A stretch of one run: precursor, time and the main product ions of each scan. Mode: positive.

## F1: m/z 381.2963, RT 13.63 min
- 283.345 777
- 295.213 334
- 297.344 375
- 321.259 903
- 337.136 347
- 345.326 436
- 348.421 578
- 349.393 492
- 363.383 1000
- 364.428 357

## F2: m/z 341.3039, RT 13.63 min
- 103.126 113
- 123.149 1000
- 137.180 579
- 151.192 346
- 165.155 185
- 187.189 172
- 193.168 161
- 201.214 166
- 229.235 163
- 323.391 113

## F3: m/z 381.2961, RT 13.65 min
- 189.174 198
- 269.159 482
- 321.369 1000
- 324.970 183
- 335.297 229
- 336.353 147
- 337.191 186
- 349.416 452
- 352.272 269
- 353.395 169

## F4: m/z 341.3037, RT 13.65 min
- 109.118 254
- 111.138 161
- 125.123 49
- 137.130 141
- 151.142 68
- 165.212 50
- 187.095 47
- 249.273 84
- 267.294 242
- 285.305 1000

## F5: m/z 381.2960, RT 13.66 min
- 189.147 410
- 283.353 1000
- 293.164 266
- 321.347 723
- 325.271 407
- 335.247 686
- 336.306 289
- 345.290 349
- 349.240 245
- 351.299 348

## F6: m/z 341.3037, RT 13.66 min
- 109.150 1000
- 123.165 933
- 125.161 189
- 137.159 568
- 151.161 331
- 165.153 186
- 201.187 159
- 215.233 189
- 229.279 142
- 249.296 377

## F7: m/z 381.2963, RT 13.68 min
- 269.219 269
- 283.329 657
- 321.371 1000
- 325.334 269
- 335.391 597
- 336.370 526
- 345.300 461
- 349.322 465
- 363.449 805
- 372.440 205

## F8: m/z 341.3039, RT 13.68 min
- 109.132 261
- 111.137 154
- 123.120 215
- 125.135 50
- 137.154 137
- 151.150 80
- 201.135 46
- 249.308 116
- 267.284 261
- 285.347 1000

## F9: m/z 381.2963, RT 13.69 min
- 269.063 362
- 325.248 330
- 335.323 175
- 336.375 220
- 345.426 274
- 349.360 590
- 351.320 159
- 353.364 197
- 363.269 1000
- 364.266 156

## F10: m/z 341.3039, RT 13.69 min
- 103.124 159
- 123.152 1000
- 137.128 697
- 165.191 187
- 187.200 133
- 193.193 153
- 201.152 140
- 215.227 222
- 229.181 169
- 309.318 175

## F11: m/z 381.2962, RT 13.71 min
- 243.167 122
- 255.300 151
- 291.280 138
- 307.287 154
- 321.370 1000
- 335.356 396
- 345.388 439
- 349.334 320
- 350.262 215
- 363.260 939

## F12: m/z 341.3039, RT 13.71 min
- 109.116 268
- 111.140 176
- 123.119 245
- 125.149 46
- 137.129 161
- 151.143 79
- 215.151 62
- 249.279 109
- 267.309 265
- 285.339 1000

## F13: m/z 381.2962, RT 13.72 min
- 210.094 319
- 255.266 375
- 283.354 568
- 320.012 284
- 325.312 609
- 335.261 1000
- 336.358 318
- 345.296 244
- 349.307 750
- 381.299 358

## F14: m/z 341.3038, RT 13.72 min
- 123.150 813
- 137.165 601
- 151.190 264
- 153.154 115
- 165.180 187
- 173.134 105
- 187.157 180
- 201.185 154
- 267.326 1000
- 309.369 145

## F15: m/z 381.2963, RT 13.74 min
- 267.327 165
- 283.264 718
- 321.333 1000
- 335.268 480
- 345.385 298
- 349.332 404
- 350.242 214
- 352.300 224
- 363.430 657
- 364.342 167

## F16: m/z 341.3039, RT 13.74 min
- 109.129 263
- 111.132 177
- 123.108 202
- 137.142 132
- 151.132 80
- 201.158 49
- 249.272 105
- 267.323 268
- 285.349 1000
- 309.298 48

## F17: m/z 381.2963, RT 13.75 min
- 265.309 237
- 283.347 625
- 321.381 1000
- 325.214 269
- 335.270 647
- 336.306 324
- 345.405 382
- 349.346 785
- 351.246 255
- 363.357 917

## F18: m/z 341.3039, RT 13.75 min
- 109.111 250
- 111.138 158
- 123.148 212
- 137.155 137
- 165.169 45
- 187.124 41
- 215.243 47
- 249.289 73
- 267.291 243
- 285.320 1000

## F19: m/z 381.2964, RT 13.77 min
- 269.254 253
- 283.336 617
- 321.291 963
- 325.170 211
- 335.291 537
- 336.297 234
- 345.316 538
- 349.280 669
- 363.381 1000
- 372.383 308

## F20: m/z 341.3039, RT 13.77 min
- 109.132 257
- 111.138 156
- 123.114 213
- 137.135 116
- 151.128 70
- 187.136 45
- 201.180 49
- 249.299 88
- 267.291 235
- 285.292 1000

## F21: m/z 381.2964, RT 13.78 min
- 211.158 168
- 283.277 594
- 321.281 1000
- 323.357 193
- 325.268 206
- 335.408 629
- 336.312 247
- 345.203 662
- 350.756 161
- 353.248 161

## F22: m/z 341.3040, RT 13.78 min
- 109.104 243
- 111.142 174
- 123.133 206
- 137.138 133
- 151.139 72
- 215.245 47
- 249.307 93
- 267.325 246
- 285.346 1000
- 309.296 45

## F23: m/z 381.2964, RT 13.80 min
- 223.210 120
- 269.143 128
- 293.139 159
- 321.210 613
- 325.164 120
- 335.227 513
- 337.173 130
- 345.284 428
- 349.233 508
- 363.337 1000

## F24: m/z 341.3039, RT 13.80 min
- 109.139 1000
- 123.137 788
- 137.164 580
- 151.142 288
- 165.141 153
- 187.136 164
- 201.152 161
- 215.195 129
- 267.325 966
- 309.303 155

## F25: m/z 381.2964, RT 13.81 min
- 210.252 151
- 283.330 528
- 293.337 81
- 335.209 387
- 337.362 89
- 345.391 411
- 348.190 82
- 349.278 367
- 363.390 1000
- 365.396 115

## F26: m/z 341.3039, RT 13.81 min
- 125.168 736
- 139.169 329
- 151.193 1000
- 167.209 386
- 173.157 399
- 187.186 606
- 193.248 412
- 201.256 675
- 215.253 629
- 323.331 520

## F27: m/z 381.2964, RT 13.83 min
- 189.065 126
- 321.370 491
- 325.284 143
- 335.274 254
- 336.250 167
- 337.147 206
- 345.261 252
- 349.247 403
- 351.376 146
- 363.352 1000

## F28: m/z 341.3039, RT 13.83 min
- 109.132 271
- 123.143 232
- 125.132 52
- 137.115 137
- 151.184 80
- 187.139 64
- 215.169 47
- 249.300 94
- 267.307 251
- 285.357 1000

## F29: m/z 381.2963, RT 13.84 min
- 269.184 322
- 283.332 760
- 311.319 244
- 321.340 1000
- 324.937 374
- 335.358 670
- 336.365 387
- 345.345 858
- 349.266 714
- 371.946 335

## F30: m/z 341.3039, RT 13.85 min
- 109.123 250
- 111.119 161
- 123.140 212
- 137.105 117
- 151.151 80
- 201.148 53
- 249.277 103
- 267.301 256
- 285.315 1000
- 309.340 49

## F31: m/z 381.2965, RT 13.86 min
- 269.141 259
- 283.299 940
- 297.325 371
- 307.377 262
- 321.342 1000
- 335.388 506
- 336.385 302
- 345.242 315
- 349.179 541
- 363.355 854

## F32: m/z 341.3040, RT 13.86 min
- 103.122 151
- 109.144 1000
- 123.122 767
- 137.142 499
- 151.174 273
- 165.154 172
- 215.229 172
- 229.202 158
- 267.327 911
- 309.305 186

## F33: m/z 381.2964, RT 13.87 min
- 213.201 164
- 269.204 288
- 283.327 958
- 321.307 699
- 335.195 649
- 337.226 191
- 345.394 503
- 349.432 443
- 363.411 1000
- 372.271 205

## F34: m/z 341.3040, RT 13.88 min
- 109.125 248
- 111.139 152
- 123.133 214
- 137.127 131
- 151.130 69
- 249.284 114
- 267.311 252
- 285.331 1000
- 309.331 47

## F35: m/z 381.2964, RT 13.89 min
- 241.267 111
- 269.178 154
- 305.275 153
- 307.321 109
- 321.276 793
- 325.279 231
- 336.388 200
- 345.387 472
- 349.230 236
- 363.268 1000

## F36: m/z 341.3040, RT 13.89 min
- 109.132 259
- 111.135 166
- 123.135 233
- 125.129 56
- 137.110 139
- 165.168 47
- 187.198 45
- 201.150 40
- 267.304 226
- 285.340 1000

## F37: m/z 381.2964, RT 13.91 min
- 210.115 156
- 265.326 160
- 269.259 236
- 283.302 653
- 321.321 856
- 325.074 443
- 335.413 514
- 345.281 400
- 349.100 417
- 363.401 1000

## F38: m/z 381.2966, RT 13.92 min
- 283.250 403
- 321.254 472
- 325.051 218
- 335.323 261
- 336.310 162
- 345.402 292
- 349.330 204
- 363.435 1000
- 364.361 113
- 372.414 113

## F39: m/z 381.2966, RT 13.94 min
- 255.242 147
- 269.282 171
- 281.334 100
- 283.277 645
- 321.335 698
- 325.374 149
- 335.381 279
- 345.371 261
- 349.246 349
- 363.394 1000

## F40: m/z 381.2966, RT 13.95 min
- 189.124 198
- 255.252 144
- 269.182 275
- 321.282 1000
- 325.169 173
- 335.347 570
- 336.396 154
- 345.366 478
- 349.420 475
- 351.070 233

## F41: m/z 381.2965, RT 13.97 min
- 269.099 196
- 283.263 713
- 321.292 548
- 325.316 164
- 335.065 398
- 336.174 217
- 345.319 212
- 349.148 440
- 353.259 163
- 363.400 1000

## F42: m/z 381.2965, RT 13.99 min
- 269.175 83
- 321.358 539
- 323.357 119
- 325.335 153
- 335.281 331
- 336.355 125
- 345.309 383
- 349.287 467
- 363.422 1000
- 365.388 95

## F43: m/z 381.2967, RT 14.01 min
- 269.181 126
- 283.285 581
- 305.217 124
- 321.297 682
- 325.293 175
- 335.158 418
- 337.107 155
- 345.371 276
- 349.236 530
- 363.379 1000

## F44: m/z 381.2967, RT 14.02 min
- 269.245 197
- 283.352 700
- 297.315 136
- 323.222 146
- 325.097 303
- 335.320 390
- 337.236 144
- 349.269 489
- 351.316 189
- 363.427 1000

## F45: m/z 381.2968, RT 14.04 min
- 189.197 104
- 255.315 99
- 269.176 149
- 283.280 468
- 321.247 621
- 325.350 148
- 335.114 421
- 345.387 316
- 349.271 397
- 363.361 1000

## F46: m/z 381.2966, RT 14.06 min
- 269.303 198
- 283.352 753
- 321.271 762
- 325.261 275
- 335.381 614
- 336.276 161
- 345.352 319
- 349.306 335
- 363.450 1000
- 364.325 102

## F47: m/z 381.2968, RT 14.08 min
- 269.332 141
- 283.336 579
- 321.313 768
- 325.338 218
- 335.297 526
- 336.216 189
- 345.316 358
- 349.304 519
- 363.431 1000
- 365.344 128

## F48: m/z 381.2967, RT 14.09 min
- 269.295 158
- 283.320 682
- 321.289 507
- 325.108 109
- 335.143 307
- 336.276 219
- 337.175 132
- 345.294 407
- 349.152 454
- 363.348 1000

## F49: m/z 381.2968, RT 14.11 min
- 268.990 156
- 283.295 611
- 311.231 149
- 321.329 492
- 325.194 208
- 335.209 434
- 336.300 170
- 345.358 402
- 349.221 345
- 363.348 1000

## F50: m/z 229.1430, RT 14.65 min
- 83.114 48
- 111.108 53
- 129.101 384
- 141.130 41
- 147.081 419
- 187.113 48
- 193.103 108
- 197.072 74
- 199.069 53
- 211.172 1000

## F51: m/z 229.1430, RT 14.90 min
- 111.071 69
- 129.101 377
- 141.142 50
- 147.075 435
- 193.133 108
- 197.125 87
- 198.978 42
- 211.145 1000

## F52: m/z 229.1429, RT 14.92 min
- 111.108 64
- 129.101 359
- 147.078 468
- 193.110 101
- 197.029 70
- 199.042 51
- 211.175 1000

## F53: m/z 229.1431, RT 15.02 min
- 111.060 71
- 129.101 377
- 141.080 49
- 147.047 454
- 193.096 102
- 197.017 76
- 199.036 44
- 211.142 1000

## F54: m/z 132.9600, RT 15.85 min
- 87.025 115
- 88.973 1000
- 101.023 444
- 105.052 41

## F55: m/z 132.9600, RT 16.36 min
- 87.038 105
- 89.019 1000
- 101.018 334
- 105.130 51

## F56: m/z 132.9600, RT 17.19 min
- 88.978 1000
- 101.044 285
- 105.118 48

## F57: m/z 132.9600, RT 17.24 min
- 87.025 103
- 88.977 1000
- 101.044 269
- 105.094 48

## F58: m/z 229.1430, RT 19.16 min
- 111.090 64
- 129.101 350
- 141.111 43
- 147.093 435
- 193.150 126
- 211.170 1000

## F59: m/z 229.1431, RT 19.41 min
- 111.125 61
- 129.104 356
- 147.132 442
- 193.157 107
- 211.184 1000

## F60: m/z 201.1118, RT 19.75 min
- 101.113 47
- 111.089 283
- 129.092 1000
- 147.111 69
- 169.075 141
- 173.055 57
- 183.117 957

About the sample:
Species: Homo sapiens
Acquired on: LTQ Orbitrap Velos (Thermo Scientific)
Run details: material: maternal plasma
Title: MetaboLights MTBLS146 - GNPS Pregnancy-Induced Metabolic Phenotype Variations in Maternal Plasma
